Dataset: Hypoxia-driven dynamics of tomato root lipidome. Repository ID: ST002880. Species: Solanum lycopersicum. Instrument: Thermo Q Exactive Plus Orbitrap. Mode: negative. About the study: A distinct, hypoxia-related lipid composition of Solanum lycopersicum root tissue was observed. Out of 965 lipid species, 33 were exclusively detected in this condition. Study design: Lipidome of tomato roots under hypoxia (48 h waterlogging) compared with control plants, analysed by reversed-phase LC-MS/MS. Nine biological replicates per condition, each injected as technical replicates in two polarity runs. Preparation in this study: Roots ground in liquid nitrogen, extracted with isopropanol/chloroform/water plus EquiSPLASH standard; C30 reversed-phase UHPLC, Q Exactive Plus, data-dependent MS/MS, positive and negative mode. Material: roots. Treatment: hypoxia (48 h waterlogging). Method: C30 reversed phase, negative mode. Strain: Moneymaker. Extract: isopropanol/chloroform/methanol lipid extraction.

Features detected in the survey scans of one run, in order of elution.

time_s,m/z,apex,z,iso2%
1543,113.0232,2.4e5,-,-
1543,887.6985,1.2e5,1,29
1543,206.8502,1.0e5,-,-
1543,150.8885,6.3e4,-,-
1545,112.9460,2.1e5,-,-
1545,117.9177,1.7e5,-,-
1546,336.8557,1.9e5,1,36
1546,334.8547,1.4e5,-,-
1546,333.8560,1.2e5,-,-
1546,330.8570,1.1e5,1,60
1547,200.8582,2.5e5,-,-
1547,112.9806,2.0e5,-,-
1547,114.9885,1.6e5,-,-
1547,256.9063,6.6e4,-,-
1548,117.9350,5.4e5,-,-
1548,114.9327,2.5e5,-,-
1548,112.9805,1.9e5,-,-
1548,335.8561,8.9e4,-,-
1548,201.8584,6.8e4,-,-
1550,214.9088,7.2e4,-,-
1550,239.0595,7.0e4,-,-
1551,190.8586,9.5e4,-,-
1553,146.9223,1.5e5,-,-
1553,163.8393,1.4e5,-,-
1553,165.8364,1.1e5,-,-
1553,235.0847,1.1e5,-,-
1553,293.0492,1.1e5,-,-
1553,264.9344,1.1e5,-,-
1553,341.8573,8.7e4,-,-
1553,342.8550,8.0e4,-,-
1553,159.8929,7.9e4,-,-
1553,144.0266,7.4e4,-,-
1553,251.8853,7.0e4,-,-
1555,147.9201,1.0e5,-,-
1555,170.8323,8.5e4,-,-
1555,183.8971,7.6e4,-,-
1556,116.9197,4.2e5,-,-
1556,145.0495,2.4e5,-,-
1556,146.9648,1.1e5,-,-
1556,145.0859,7.1e4,-,-
